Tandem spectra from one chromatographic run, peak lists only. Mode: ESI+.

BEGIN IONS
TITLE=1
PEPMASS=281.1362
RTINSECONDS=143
93.072 11
151.014 10
155.993 11
185.099 8
186.034 8
203.153 11
204.044 16
217.125 9
222.004 9
241.021 10
247.217 10
259.049 9
263.073 8
263.145 7
265.100 9
265.130 8
265.157 9
265.194 8
266.039 7
279.084 24
279.115 16
281.137 100
END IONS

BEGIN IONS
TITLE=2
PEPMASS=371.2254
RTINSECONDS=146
87.040 14
105.034 14
116.042 12
129.047 14
133.001 16
133.085 15
177.094 10
177.113 10
181.050 12
181.124 10
182.055 15
195.125 11
211.075 13
253.087 9
286.129 11
297.925 22
322.960 9
327.202 21
353.141 11
369.086 10
369.204 13
371.220 100
END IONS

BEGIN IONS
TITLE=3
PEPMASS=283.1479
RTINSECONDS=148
99.042 5
121.101 5
125.084 7
137.128 5
149.129 4
177.167 4
198.076 8
207.031 4
213.088 5
213.180 5
219.141 5
227.178 4
238.113 4
247.050 5
247.097 6
248.205 5
265.093 4
265.139 18
265.235 7
281.133 11
281.179 4
283.150 100
END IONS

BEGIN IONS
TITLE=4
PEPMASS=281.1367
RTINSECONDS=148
92.030 3
95.086 4
111.123 7
125.095 6
129.090 7
133.081 3
161.079 6
163.147 4
167.141 8
184.165 6
205.123 3
239.124 4
241.078 8
245.077 3
247.240 12
258.943 6
261.096 7
263.122 3
265.151 16
265.238 3
279.090 4
281.135 100
END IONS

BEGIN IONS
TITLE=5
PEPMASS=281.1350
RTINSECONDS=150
83.087 12
106.036 8
111.095 9
119.065 10
135.112 9
143.056 8
151.068 11
153.130 15
167.030 8
177.089 9
181.092 9
187.078 9
225.115 12
235.083 8
240.965 7
247.226 8
252.140 9
264.122 7
265.141 17
265.243 8
279.117 7
281.135 100
END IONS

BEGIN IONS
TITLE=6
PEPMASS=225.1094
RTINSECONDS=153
105.036 7
109.051 8
109.083 5
139.010 8
139.040 9
143.112 9
159.960 6
161.079 6
166.057 6
167.092 6
179.101 10
197.191 8
209.117 9
209.157 5
225.107 100
END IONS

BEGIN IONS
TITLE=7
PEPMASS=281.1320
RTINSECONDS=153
97.060 11
109.098 8
151.098 7
152.023 12
165.153 8
171.142 11
181.124 9
181.160 9
185.147 8
188.223 9
193.194 7
209.103 7
213.157 12
224.094 9
245.154 7
247.220 8
263.157 8
263.222 10
265.103 8
265.147 26
265.254 12
281.133 100
END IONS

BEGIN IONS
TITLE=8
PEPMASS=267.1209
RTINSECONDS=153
123.082 15
124.107 14
125.050 6
135.116 15
149.060 14
151.154 17
152.034 11
173.096 9
191.091 9
205.081 10
213.043 8
219.095 10
231.101 16
231.132 9
239.103 12
245.035 11
249.131 7
252.086 8
265.105 13
265.149 11
265.250 10
267.119 100
END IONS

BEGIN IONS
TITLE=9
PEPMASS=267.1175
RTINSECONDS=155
123.027 35
125.050 29
155.119 31
163.071 32
181.063 34
186.127 27
190.100 34
197.009 38
211.089 33
223.217 31
233.128 38
239.132 27
240.076 37
241.938 35
245.054 30
248.183 28
249.112 84
249.150 100
251.141 30
259.076 42
265.132 44
265.240 36
END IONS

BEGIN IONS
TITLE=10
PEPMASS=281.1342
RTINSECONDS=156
107.082 7
109.098 6
151.152 6
163.155 10
175.092 7
176.006 6
181.170 10
185.153 7
205.029 8
206.091 7
207.096 7
221.183 8
229.116 6
247.065 6
247.234 6
257.075 7
262.160 8
263.089 11
265.146 21
265.186 6
279.117 13
281.133 100
END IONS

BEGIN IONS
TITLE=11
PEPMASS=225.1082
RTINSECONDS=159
99.043 34
107.091 14
121.023 11
125.099 14
127.120 12
145.102 6
147.116 7
151.098 13
156.995 10
165.096 12
179.146 14
183.107 13
189.131 8
191.143 8
207.152 3
209.054 8
209.122 14
209.151 31
217.110 12
225.107 100
END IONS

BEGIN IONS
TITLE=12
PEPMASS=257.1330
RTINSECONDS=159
98.073 6
105.029 5
117.056 4
123.081 4
161.087 4
163.044 4
163.056 5
171.102 6
175.112 5
181.043 5
186.155 4
188.047 5
205.065 4
208.129 7
213.077 4
221.146 4
231.076 5
239.101 4
240.148 12
252.082 4
253.045 8
257.135 100
END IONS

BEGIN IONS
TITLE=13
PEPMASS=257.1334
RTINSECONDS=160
87.024 6
141.054 6
149.106 7
163.106 5
175.145 7
182.120 10
189.115 5
192.142 7
199.033 8
214.021 6
215.034 3
221.145 8
239.161 6
247.050 9
249.019 11
257.134 100
END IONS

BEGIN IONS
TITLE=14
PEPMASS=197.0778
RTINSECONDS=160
105.040 35
109.099 23
137.098 43
168.101 30
175.033 23
179.061 34
179.098 27
179.115 20
180.068 26
197.076 100
END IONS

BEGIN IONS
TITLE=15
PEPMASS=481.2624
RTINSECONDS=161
111.045 37
121.068 37
157.052 36
163.057 39
175.066 37
201.081 36
205.081 69
206.094 36
207.095 85
255.111 43
263.115 44
265.090 51
267.119 51
281.072 39
283.136 61
285.094 40
303.125 100
319.099 46
321.141 44
339.138 43
373.120 45
472.261 39
END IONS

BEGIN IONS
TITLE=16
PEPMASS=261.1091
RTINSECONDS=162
171.066 50
191.108 92
197.161 54
200.104 52
208.141 41
209.151 56
213.093 61
222.836 29
225.102 85
225.162 80
227.132 73
227.167 100
236.133 18
251.130 60
259.121 78
END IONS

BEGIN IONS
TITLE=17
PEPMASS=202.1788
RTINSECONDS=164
105.073 6
135.110 6
143.104 47
144.113 6
159.038 4
163.060 4
165.089 8
166.131 8
183.107 7
202.177 100
END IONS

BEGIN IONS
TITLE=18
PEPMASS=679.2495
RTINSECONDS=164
337.102 53
338.110 16
365.132 100
366.135 22
367.137 5
END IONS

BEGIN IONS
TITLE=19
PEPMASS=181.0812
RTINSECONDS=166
89.939 12
110.075 11
113.960 10
135.077 9
138.026 8
141.955 11
147.073 8
153.092 17
159.970 19
181.083 100
END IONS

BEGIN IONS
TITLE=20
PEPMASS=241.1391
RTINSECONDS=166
97.066 25
99.026 34
99.045 74
109.102 35
125.054 33
125.096 51
135.047 27
135.122 34
164.080 100
167.104 31
177.080 33
179.101 29
181.088 39
183.100 49
199.058 36
207.103 67
207.148 27
223.094 30
223.135 34
225.053 46
225.146 26
241.142 95
END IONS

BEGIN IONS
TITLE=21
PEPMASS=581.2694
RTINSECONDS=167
237.137 5
265.055 4
265.102 9
265.131 16
266.146 5
267.070 4
267.115 9
267.154 88
268.156 11
337.105 100
338.107 23
339.181 6
579.167 5
END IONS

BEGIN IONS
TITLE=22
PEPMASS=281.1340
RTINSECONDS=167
99.079 9
101.059 10
109.102 9
123.046 9
133.084 9
141.081 8
149.061 8
151.061 13
171.134 11
183.101 10
187.109 9
191.073 11
193.038 10
197.148 9
211.075 10
247.119 11
258.085 14
263.128 9
263.219 9
265.105 10
265.147 12
281.134 100
END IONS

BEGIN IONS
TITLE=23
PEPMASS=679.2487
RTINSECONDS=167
337.105 43
338.099 11
365.037 4
365.133 100
366.138 22
END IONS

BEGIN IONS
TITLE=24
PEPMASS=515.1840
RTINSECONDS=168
82.981 11
126.070 12
180.997 15
182.050 8
215.003 14
233.038 18
237.081 9
267.153 14
271.118 11
277.086 10
285.136 11
301.099 11
307.151 11
314.061 11
322.039 10
346.034 9
353.142 10
357.115 14
417.138 11
480.091 11
513.184 14
515.188 100
END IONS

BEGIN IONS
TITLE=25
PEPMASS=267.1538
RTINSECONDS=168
97.104 9
99.046 5
159.077 12
167.105 7
171.069 6
171.118 5
177.020 6
185.123 6
189.124 6
203.072 6
204.068 6
218.088 9
219.105 8
231.054 5
231.096 10
248.245 5
249.070 10
249.111 68
250.115 11
251.116 5
265.156 6
267.154 100
END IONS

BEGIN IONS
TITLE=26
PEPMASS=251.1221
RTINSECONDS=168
135.086 3
162.087 4
167.087 3
171.138 4
172.093 1
181.087 4
189.090 6
191.064 12
207.136 3
217.070 5
217.113 2
219.095 4
221.122 7
223.116 6
233.109 1
234.141 7
235.138 4
236.099 4
247.083 5
251.125 100
END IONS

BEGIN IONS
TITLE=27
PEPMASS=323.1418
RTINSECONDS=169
123.071 97
125.040 72
127.068 31
154.052 81
159.002 57
160.993 42
177.075 81
178.133 82
181.057 100
186.960 83
197.004 33
197.040 49
199.155 69
209.189 50
249.025 36
249.114 50
280.996 49
306.215 71
320.965 71
321.019 38
321.119 50
321.138 68
END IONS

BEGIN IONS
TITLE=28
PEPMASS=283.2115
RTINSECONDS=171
101.065 18
112.087 80
123.036 53
141.050 18
147.076 17
165.049 25
168.137 17
181.043 100
181.162 25
183.104 20
195.186 18
199.170 17
209.184 20
215.057 21
229.008 25
247.238 22
255.040 22
265.134 76
265.170 20
265.264 21
269.023 17
281.134 25
END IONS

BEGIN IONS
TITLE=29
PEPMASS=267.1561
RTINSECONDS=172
109.064 3
123.083 2
129.071 3
149.136 2
154.095 2
170.112 2
171.117 2
180.098 3
187.078 4
188.082 5
199.070 3
213.110 2
219.092 3
220.096 2
223.049 2
226.018 2
231.100 2
231.126 5
249.110 37
249.150 4
250.113 6
267.156 100
END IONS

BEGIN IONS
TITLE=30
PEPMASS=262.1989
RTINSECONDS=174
97.062 16
109.108 12
127.108 11
163.136 16
167.143 12
183.147 10
197.063 10
197.102 17
209.144 11
210.158 10
213.120 10
215.115 25
215.134 25
217.031 9
227.114 18
227.165 100
228.165 49
243.137 10
244.158 12
245.132 18
253.024 10
259.100 10
END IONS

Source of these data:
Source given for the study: environmental samples
MS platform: maXis
Sample: setting: temperate forest facility; material: soil swab near human cadaver; method: reverse phase C18, positive ESI, maXis II; treatment: cadaver decomposition
Study: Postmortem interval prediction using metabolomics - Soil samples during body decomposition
